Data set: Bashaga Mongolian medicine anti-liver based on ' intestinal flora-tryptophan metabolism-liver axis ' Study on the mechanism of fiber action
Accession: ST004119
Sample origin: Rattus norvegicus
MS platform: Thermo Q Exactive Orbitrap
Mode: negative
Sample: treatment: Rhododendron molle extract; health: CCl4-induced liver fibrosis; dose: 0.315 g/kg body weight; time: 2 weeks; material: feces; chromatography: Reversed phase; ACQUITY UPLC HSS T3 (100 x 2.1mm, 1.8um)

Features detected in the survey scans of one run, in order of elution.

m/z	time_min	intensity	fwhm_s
190.9434	1.49	1.0e5	6
214.0201	1.49	1.0e5	11
239.9378	1.49	1.0e5	6
318.0154	1.49	1.0e5	9
168.0323	1.49	1.0e5	11
234.9335	1.49	9.7e4	9
124.8899	1.49	9.7e4	13
315.9798	1.49	9.3e4	15
227.9599	1.49	8.9e4	9
209.8331	1.49	8.7e4	11
321.0872	1.49	8.6e4	11
313.9495	1.49	8.5e4	9
469.0514	1.49	8.0e4	11
200.9723	1.49	7.3e4	9
171.0053	1.49	6.9e4	11
203.7984	1.49	6.8e4	6
164.9263	1.49	6.3e4	13
212.0228	1.49	6.0e4	17
286.0601	1.49	6.0e4	21
192.0870	1.49	5.9e4	21
334.1254	1.49	5.9e4	15
261.0725	1.49	5.8e4	13
222.0977	1.49	5.8e4	26
159.8590	1.49	5.6e4	11
312.1199	1.49	5.6e4	9
250.0136	1.49	5.5e4	11
400.1468	1.49	5.4e4	17
316.0701	1.49	5.1e4	9
286.1406	1.49	4.9e4	8
275.1249	1.49	4.8e4	8
227.1145	1.49	4.7e4	26
157.4854	1.49	4.6e4	11
219.9311	1.49	4.1e4	9
328.9805	1.49	3.9e4	9
260.1247	1.49	3.9e4	8
181.9167	1.49	3.7e4	13
202.0826	1.49	3.7e4	15
245.9705	1.53	5.4e5	13
185.0116	1.53	4.8e5	6
270.9586	1.53	3.9e5	13
346.0102	1.53	3.2e5	9
193.0345	1.53	2.5e5	11
256.0494	1.53	2.3e5	11
333.9632	1.53	2.1e5	9
288.9525	1.53	2.0e5	11
171.9096	1.53	1.7e5	21
182.0119	1.53	1.6e5	11
240.0179	1.53	1.5e5	11
212.0125	1.53	1.4e5	6
245.0334	1.53	1.3e5	11
162.0761	1.53	1.3e5	11
342.1303	1.53	1.2e5	11
201.9802	1.53	1.2e5	11
246.9881	1.53	1.2e5	11
143.0338	1.53	1.2e5	17
379.0205	1.53	1.1e5	9
222.9912	1.53	1.0e5	19
446.1777	1.53	1.0e5	11
242.0514	1.53	9.7e4	13
347.0183	1.53	9.6e4	11
302.0548	1.53	9.0e4	9
273.1455	1.53	8.5e4	11
321.9627	1.53	8.2e4	13
316.8929	1.53	7.7e4	11
296.9244	1.53	6.6e4	11
297.9695	1.53	6.6e4	13
223.0025	1.53	6.6e4	15
122.0235	1.53	6.4e4	13
324.9994	1.53	6.3e4	9
240.0544	1.53	5.9e4	19
210.0435	1.53	5.5e4	19
269.9412	1.53	5.5e4	11
272.0451	1.53	5.2e4	15
286.9736	1.53	4.3e4	9
157.0607	1.53	4.0e4	15
329.0658	1.56	5.0e5	9
245.0428	1.56	4.5e5	11
315.0139	1.56	4.1e5	9
225.0069	1.56	3.4e5	24
182.9959	1.56	3.2e5	9
170.9959	1.56	2.6e5	9
188.0015	1.56	2.0e5	15
262.9606	1.56	1.5e5	13
180.0327	1.56	1.5e5	13
210.0071	1.56	1.4e5	9
375.0606	1.56	1.3e5	9
274.0133	1.56	1.1e5	11
463.2045	1.56	1.1e5	9
211.0006	1.56	9.8e4	9
324.0934	1.56	9.8e4	11
277.9727	1.56	8.9e4	17
168.9802	1.56	8.8e4	11
259.0127	1.56	8.3e4	11
253.0133	1.56	8.1e4	13
323.9781	1.56	7.8e4	13
150.9696	1.56	7.8e4	11
242.0335	1.56	7.0e4	15
258.9783	1.56	7.0e4	13
264.9609	1.56	6.7e4	13
276.0293	1.56	5.0e4	11
280.1038	1.56	4.6e4	11
199.0717	1.56	4.3e4	22
405.0704	1.56	4.3e4	13
272.9744	1.56	4.1e4	15
209.0230	1.56	4.1e4	11
336.1303	1.56	3.9e4	9
222.0182	1.56	3.9e4	11
173.0922	1.60	4.4e5	9
149.0444	1.60	4.2e5	15
199.0274	1.60	4.2e5	11
237.9333	1.60	2.7e5	11
178.0711	1.60	2.6e5	11
195.0502	1.60	2.6e5	15
113.0231	1.60	2.5e5	17
237.0183	1.60	2.3e5	15
311.8841	1.60	2.2e5	11
378.0723	1.60	2.2e5	9
248.9705	1.60	2.2e5	11
309.8869	1.60	2.1e5	11
221.0773	1.60	2.0e5	9
131.0337	1.60	1.9e5	15
195.0072	1.60	1.6e5	11
291.9522	1.60	1.5e5	13
152.9947	1.60	1.4e5	11
277.9042	1.60	1.4e5	11
303.9525	1.60	1.3e5	9
160.0605	1.60	1.3e5	19
201.9198	1.60	1.3e5	15
356.1462	1.60	1.2e5	11
204.0871	1.60	1.2e5	24
171.9455	1.60	1.2e5	17
210.9911	1.60	1.1e5	9
268.0859	1.60	1.1e5	6
172.0064	1.60	1.0e5	9
349.0097	1.60	9.8e4	6
293.9679	1.60	9.7e4	11
264.9526	1.60	9.1e4	13
170.0449	1.60	9.0e4	17
447.0811	1.60	7.9e4	6
239.9304	1.60	7.8e4	9
183.8776	1.60	7.5e4	6
231.9675	1.60	7.4e4	15
267.0292	1.60	7.3e4	13
273.0289	1.60	7.1e4	11
285.0284	1.60	7.1e4	13
175.0238	1.60	7.0e4	19
187.0716	1.60	6.4e4	9
237.0611	1.60	6.2e4	17
286.9534	1.60	6.2e4	15
178.8832	1.60	6.2e4	13
260.0886	1.60	5.8e4	15
221.0232	1.60	5.6e4	17
257.0335	1.60	5.4e4	9
330.1305	1.60	5.3e4	9
152.0012	1.60	4.7e4	15
283.9391	1.60	4.7e4	13
247.9704	1.60	4.6e4	11
179.9962	1.60	4.2e4	9
299.9852	1.60	4.2e4	11
206.9962	1.60	4.1e4	15
246.1091	1.60	4.0e4	9
196.8940	1.60	4.0e4	17
291.1198	1.60	3.9e4	30
132.0654	1.60	3.5e4	13
222.8293	1.63	4.5e5	11
247.9622	1.63	3.3e5	15
179.0010	1.63	2.6e5	9
377.0855	1.63	2.6e5	17
226.8235	1.63	1.4e5	11
255.0178	1.63	8.8e4	15
219.0615	1.63	6.1e4	9
488.1622	1.63	5.5e4	13
323.1457	1.63	5.4e4	9
427.1482	1.63	4.7e4	9
300.9292	1.63	4.0e4	19
347.8872	1.63	3.5e4	9
188.9967	1.67	2.9e5	6
209.0118	1.67	2.7e5	15
139.0059	1.67	2.4e5	11
101.0231	1.67	2.1e5	21
380.9240	1.67	1.5e5	11
344.9472	1.67	1.4e5	11
382.9210	1.67	1.2e5	13
484.0154	1.67	9.5e4	11
346.9441	1.67	8.6e4	15
379.0827	1.67	7.2e4	15
300.0394	1.67	7.0e4	17
308.9708	1.67	5.0e4	13
440.0254	1.67	3.9e4	11
361.0102	1.67	3.4e4	17
341.1088	1.70	4.2e5	13
161.0445	1.70	4.0e5	15
119.0337	1.70	3.6e5	15
387.1145	1.70	3.5e5	13
266.0881	1.70	2.9e5	15
220.0821	1.70	2.7e5	13
177.0396	1.70	1.8e5	11
152.9852	1.70	1.7e5	13
284.9471	1.70	1.5e5	9
221.0661	1.70	1.2e5	15
205.0281	1.70	1.1e5	11
318.9996	1.70	1.0e5	11
315.0766	1.70	1.0e5	9
362.9894	1.70	9.1e4	11
320.0080	1.70	8.8e4	11
222.0073	1.70	6.7e4	11
441.0339	1.70	6.6e4	11
207.0504	1.70	6.2e4	13
365.0047	1.70	5.0e4	11
372.1410	1.70	4.8e4	13
263.0771	1.70	4.7e4	13
250.9977	1.70	4.5e4	15
353.0658	1.70	4.4e4	11
100.0391	1.70	3.7e4	9
269.0338	1.70	3.0e4	13
252.0181	1.74	3.8e5	9
241.0020	1.74	3.6e5	11
335.0920	1.74	3.0e5	11
549.1672	1.74	2.6e5	11
194.9962	1.74	2.4e5	11
237.0661	1.74	2.3e5	9
503.1618	1.74	2.2e5	13
445.1310	1.74	2.0e5	11
211.0276	1.74	2.0e5	15
169.0166	1.74	1.7e5	17
379.1359	1.74	1.6e5	9
274.1045	1.74	1.4e5	11
224.0229	1.74	1.4e5	17
307.0718	1.74	1.4e5	11
193.0169	1.74	1.2e5	9
282.0288	1.74	1.1e5	15
288.9882	1.74	1.0e5	9
254.0340	1.74	9.6e4	13
174.0763	1.74	9.3e4	11
284.0446	1.74	8.4e4	19
202.0714	1.74	7.7e4	15
203.0126	1.74	7.6e4	15
413.1414	1.74	6.8e4	15
333.1303	1.74	6.1e4	11
281.0878	1.74	6.0e4	15
167.0010	1.74	6.0e4	11
225.0989	1.74	5.9e4	11
142.0499	1.74	5.8e4	17
250.0930	1.74	5.6e4	24
730.2467	1.74	5.5e4	11
266.0340	1.74	5.3e4	13
194.0121	1.74	5.2e4	17
711.2187	1.74	5.2e4	9
234.0075	1.74	5.2e4	26
251.0341	1.74	5.2e4	11
230.0778	1.74	5.1e4	13
267.0722	1.74	5.0e4	9
195.0325	1.74	4.9e4	19
239.0228	1.74	4.9e4	11
343.9945	1.74	4.9e4	11
234.0615	1.74	4.8e4	15
204.0507	1.74	4.7e4	13
461.1510	1.74	4.5e4	11
278.0451	1.74	4.5e4	11
207.0075	1.74	4.3e4	19
180.9803	1.74	4.3e4	15
129.0181	1.74	4.3e4	24
327.1306	1.74	4.1e4	15
238.0388	1.74	4.1e4	22
276.1088	1.74	4.1e4	13
250.0500	1.74	4.1e4	9
239.1146	1.74	4.0e4	9
297.1200	1.74	3.8e4	13
232.0822	1.74	3.7e4	24
329.0549	1.74	3.6e4	11
236.0772	1.74	3.6e4	13
191.0553	1.74	3.3e4	22
340.1249	1.74	3.2e4	13
206.0121	1.74	3.2e4	9
190.0713	1.74	3.1e4	15
171.0766	1.74	3.1e4	13
264.1087	1.74	3.1e4	11
210.0878	1.78	4.1e5	11
238.1293	1.78	3.7e5	9
145.0972	1.78	2.7e5	11
220.0393	1.78	2.6e5	9
223.1083	1.78	2.4e5	11
217.0825	1.78	2.4e5	11
189.0622	1.78	2.0e5	9
196.0721	1.78	2.0e5	9
243.0984	1.78	1.9e5	11
146.0560	1.78	1.9e5	9
285.0220	1.78	1.6e5	9
283.1033	1.78	1.5e5	11
234.0186	1.78	1.4e5	11
311.0985	1.78	1.4e5	13
566.1570	1.78	1.3e5	13
264.1451	1.78	1.2e5	9
305.1355	1.78	1.1e5	13
244.0937	1.78	1.1e5	11
301.9842	1.78	1.1e5	9
665.2139	1.78	1.0e5	11
139.0502	1.78	1.0e5	9
401.1301	1.78	1.0e5	11
200.0670	1.78	1.0e5	11
301.1039	1.78	1.0e5	11
209.0661	1.78	9.4e4	13
288.1201	1.78	9.3e4	9
253.0927	1.78	9.3e4	11
321.1302	1.78	9.2e4	15
231.0983	1.78	9.1e4	11
318.1305	1.78	9.1e4	13
414.1361	1.78	9.0e4	9
519.1562	1.78	9.0e4	9
247.0933	1.78	9.0e4	11
486.1576	1.78	8.3e4	9
188.0921	1.78	8.3e4	15
125.0167	1.78	7.7e4	7
171.0401	1.78	7.6e4	11
103.0500	1.78	7.4e4	9
183.0324	1.78	7.1e4	9
201.0874	1.78	6.6e4	13
232.0393	1.78	6.5e4	9
268.0497	1.78	6.5e4	19
302.9925	1.78	6.1e4	15
428.1400	1.78	6.0e4	13
299.1360	1.78	5.7e4	11
827.2658	1.78	5.7e4	11
250.0390	1.78	5.5e4	15
299.0983	1.78	5.1e4	13
262.0568	1.78	5.1e4	15
253.1193	1.78	5.0e4	11
303.1199	1.78	5.0e4	11
290.0882	1.78	4.9e4	13
310.0135	1.78	4.9e4	9
253.0023	1.78	4.9e4	11
218.0664	1.78	4.9e4	26
319.1144	1.78	4.8e4	15
262.0932	1.78	4.7e4	17
462.1729	1.78	4.7e4	9
174.0398	1.78	4.5e4	9
172.0606	1.78	4.2e4	15
267.0182	1.78	4.1e4	11
230.1142	1.78	4.1e4	9
292.1039	1.78	4.1e4	11
289.1040	1.78	4.0e4	11
214.0828	1.78	3.9e4	11
218.1029	1.78	3.9e4	13
374.0941	1.78	3.7e4	15
216.0983	1.78	3.7e4	9
539.1380	1.78	3.6e4	11
278.1244	1.78	3.3e4	11
245.0774	1.78	3.2e4	28
248.1138	1.78	3.1e4	9
235.0456	1.78	3.1e4	15
193.0711	1.78	3.1e4	19
306.1127	1.81	1.2e5	11
216.8761	1.81	1.1e5	17
327.9323	1.81	9.8e4	9
251.0770	1.81	8.7e4	15
536.1465	1.81	6.1e4	9
329.9292	1.81	4.6e4	11
214.8793	1.85	3.2e5	38
146.9648	1.85	3.0e5	40
168.8860	1.85	1.4e5	40
186.8967	1.85	7.5e4	44
239.9030	1.85	7.0e4	52
173.0558	1.85	6.1e4	44
105.0180	1.85	5.4e4	19
338.1095	1.85	4.8e4	13
221.8420	1.85	3.1e4	11
241.8986	1.88	6.0e5	38
195.9053	1.88	3.5e5	38
213.9160	1.88	8.2e4	38
149.9120	1.88	5.4e4	38
153.8989	1.88	3.0e4	11
209.9484	1.92	3.7e5	21
157.8999	1.92	1.8e5	11
240.9017	1.92	1.8e5	38
191.9454	1.92	1.5e5	40
220.8137	1.92	1.3e5	9
218.8167	1.92	1.3e5	9
224.9083	1.92	1.2e5	36
176.8740	1.92	1.0e5	6
245.8359	1.92	9.2e4	6
244.8965	1.92	8.3e4	36
142.9127	1.92	7.6e4	6
208.9358	1.92	7.2e4	40
218.8758	1.92	6.5e4	36
247.8329	1.92	6.5e4	8
237.8861	1.92	6.4e4	11
239.8862	1.92	6.1e4	8
272.8550	1.92	5.9e4	8
245.9028	1.92	5.7e4	33
200.8505	1.92	4.8e4	15
228.8454	1.92	4.7e4	8
180.9180	1.92	4.3e4	40
222.8106	1.92	4.0e4	6
190.9276	1.96	3.7e5	65
122.8929	1.96	3.1e5	40
225.9261	1.96	1.8e5	36
163.9277	1.96	1.3e5	54
146.9223	1.96	1.2e5	71
198.9356	1.96	7.2e4	42
146.9603	1.96	6.9e4	61
